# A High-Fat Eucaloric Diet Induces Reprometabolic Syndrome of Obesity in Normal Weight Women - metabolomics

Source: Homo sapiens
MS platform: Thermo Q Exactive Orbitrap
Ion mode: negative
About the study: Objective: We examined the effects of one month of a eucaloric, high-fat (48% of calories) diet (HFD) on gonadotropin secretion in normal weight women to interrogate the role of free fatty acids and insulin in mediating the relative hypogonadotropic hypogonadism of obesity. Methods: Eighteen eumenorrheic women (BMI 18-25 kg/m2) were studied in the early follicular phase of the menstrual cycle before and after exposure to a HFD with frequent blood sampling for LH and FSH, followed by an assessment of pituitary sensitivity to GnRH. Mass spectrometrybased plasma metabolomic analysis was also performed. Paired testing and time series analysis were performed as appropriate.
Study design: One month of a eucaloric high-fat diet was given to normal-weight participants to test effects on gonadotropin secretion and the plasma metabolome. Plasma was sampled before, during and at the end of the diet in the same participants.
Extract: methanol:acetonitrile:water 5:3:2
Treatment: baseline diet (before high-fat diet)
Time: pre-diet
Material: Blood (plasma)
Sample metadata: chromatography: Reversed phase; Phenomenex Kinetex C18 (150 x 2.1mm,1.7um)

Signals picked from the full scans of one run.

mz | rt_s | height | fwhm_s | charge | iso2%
129.091 | 105 | 8.1e5 | 4 | 1 | -
179.057 | 105 | 7.9e5 | 2 | - | -
109.039 | 106 | 1.2e6 | 10 | 1 | -
172.957 | 106 | 1.5e6 | 9 | - | -
162.967 | 106 | 1.4e6 | 8 | - | -
173.104 | 106 | 1.2e6 | 7 | 1 | -
103.014 | 106 | 9.6e5 | 24 | - | -
187.133 | 106 | 7.2e5 | 2 | 1 | -
413.201 | 106 | 4.9e5 | 2 | 1 | -
242.176 | 107 | 1.8e6 | 2 | 1 | -
185.118 | 107 | 5.7e5 | 3 | 1 | -
367.159 | 107 | 6.0e6 | 2 | 1 | 4
165.091 | 107 | 6.8e5 | 2 | 1 | -
94.979 | 107 | 4.1e6 | 6 | - | -
369.175 | 107 | 2.8e6 | 2 | 1 | 4
84.989 | 107 | 6.4e5 | 9 | - | -
134.972 | 107 | 5.4e5 | 6 | - | -
397.206 | 108 | 1.1e6 | 1 | 1 | -
253.108 | 108 | 5.0e5 | 2 | 2 | -
507.224 | 108 | 4.6e5 | 2 | 1 | -
448.308 | 108 | 7.4e5 | 2 | 1 | -
449.151 | 108 | 5.5e5 | 2 | 1 | -
201.149 | 109 | 4.4e5 | 3 | 1 | -
140.985 | 109 | 8.8e5 | 10 | - | -
194.905 | 110 | 1.1e6 | 6 | - | -
121.028 | 111 | 2.7e6 | 3 | - | -
116.927 | 111 | 2.1e7 | 9 | 1 | -
299.045 | 111 | 1.0e7 | 4 | - | -
112.984 | 111 | 3.2e6 | 13 | - | -
117.927 | 111 | 2.6e6 | 5 | - | -
146.024 | 111 | 2.4e6 | 4 | 1 | -
307.066 | 111 | 1.9e6 | 5 | 1 | -
242.176 | 111 | 1.9e6 | 4 | 1 | -
155.001 | 111 | 1.8e6 | 26 | - | -
377.022 | 111 | 1.8e6 | 3 | 1 | 11
300.044 | 111 | 1.5e6 | 4 | 1 | 7
301.041 | 111 | 1.1e6 | 4 | 1 | -
363.061 | 111 | 1.1e6 | 3 | 1 | 9
261.060 | 111 | 1.0e6 | 5 | - | -
367.032 | 111 | 8.7e5 | 4 | 1 | 9
134.894 | 111 | 8.4e5 | 7 | - | -
359.066 | 111 | 8.2e5 | 8 | 1 | 10
345.050 | 111 | 8.0e5 | 5 | 1 | 11
86.023 | 111 | 7.4e5 | 14 | - | -
377.077 | 111 | 7.1e5 | 3 | 1 | -
140.985 | 111 | 6.9e5 | 14 | - | -
115.075 | 111 | 5.6e5 | 12 | - | -
287.088 | 112 | 1.0e6 | 4 | - | -
339.003 | 112 | 7.2e5 | 4 | - | -
265.148 | 112 | 4.5e6 | 2 | 1 | 4
143.107 | 112 | 2.5e6 | 5 | 1 | -
297.153 | 113 | 1.8e6 | 2 | 1 | 5
76.969 | 113 | 8.1e5 | 5 | - | -
277.185 | 113 | 6.8e5 | 3 | 1 | -
503.109 | 113 | 5.6e5 | 3 | - | -
239.078 | 113 | 1.1e8 | 4 | 1 | 7
299.099 | 113 | 5.9e7 | 4 | 1 | 7
285.083 | 113 | 5.6e7 | 4 | 1 | 6
240.077 | 113 | 8.5e6 | 4 | 1 | 5
443.142 | 113 | 6.1e6 | 3 | 1 | 13
141.016 | 113 | 5.0e6 | 4 | - | -
275.055 | 113 | 3.7e6 | 4 | 1 | 37
221.067 | 113 | 2.7e6 | 4 | - | -
321.081 | 113 | 1.0e6 | 5 | - | -
302.074 | 113 | 9.5e5 | 4 | - | -
267.073 | 113 | 7.9e5 | 4 | - | -
311.169 | 114 | 4.6e6 | 2 | 1 | 5
309.174 | 114 | 7.0e5 | 2 | 1 | -
141.016 | 114 | 4.8e6 | 3 | - | -
165.040 | 114 | 1.6e6 | 2 | 1 | 6
225.062 | 114 | 4.8e5 | 2 | - | -
239.068 | 115 | 9.0e5 | 5 | - | -
267.124 | 115 | 6.9e5 | 3 | 1 | -
435.203 | 115 | 6.4e5 | 2 | 1 | -
144.044 | 116 | 1.0e7 | 2 | 1 | -
421.226 | 116 | 6.0e5 | 2 | 1 | -
325.185 | 116 | 5.2e6 | 2 | 1 | 5
293.180 | 116 | 9.4e5 | 2 | 1 | -
116.927 | 117 | 1.5e7 | 28 | - | -
554.347 | 117 | 3.8e6 | 8 | 1 | 6
540.331 | 117 | 2.9e6 | 8 | 1 | 6
221.121 | 117 | 2.3e7 | 7 | 1 | 4
161.099 | 117 | 5.2e6 | 5 | 1 | 4
207.105 | 117 | 4.8e6 | 7 | 1 | 4
237.098 | 117 | 7.9e5 | 5 | - | -
582.379 | 117 | 4.7e5 | 14 | - | -
339.200 | 117 | 2.1e6 | 2 | 1 | 5
283.104 | 117 | 7.5e5 | 5 | 1 | -
222.121 | 117 | 6.4e5 | 7 | - | -
297.120 | 117 | 4.5e5 | 5 | - | -
158.060 | 118 | 4.0e6 | 3 | 1 | -
476.279 | 118 | 5.8e5 | 4 | 1 | -
141.016 | 120 | 5.4e6 | 15 | - | -
564.331 | 120 | 1.4e6 | 7 | 1 | -
776.546 | 120 | 5.3e5 | 18 | 1 | -
578.347 | 120 | 1.9e6 | 7 | 1 | -
106.040 | 123 | 5.6e6 | 3 | - | -
143.107 | 123 | 2.7e6 | 5 | 1 | -
443.142 | 124 | 1.6e6 | 12 | 1 | 16
239.060 | 124 | 9.8e6 | 2 | 1 | 10
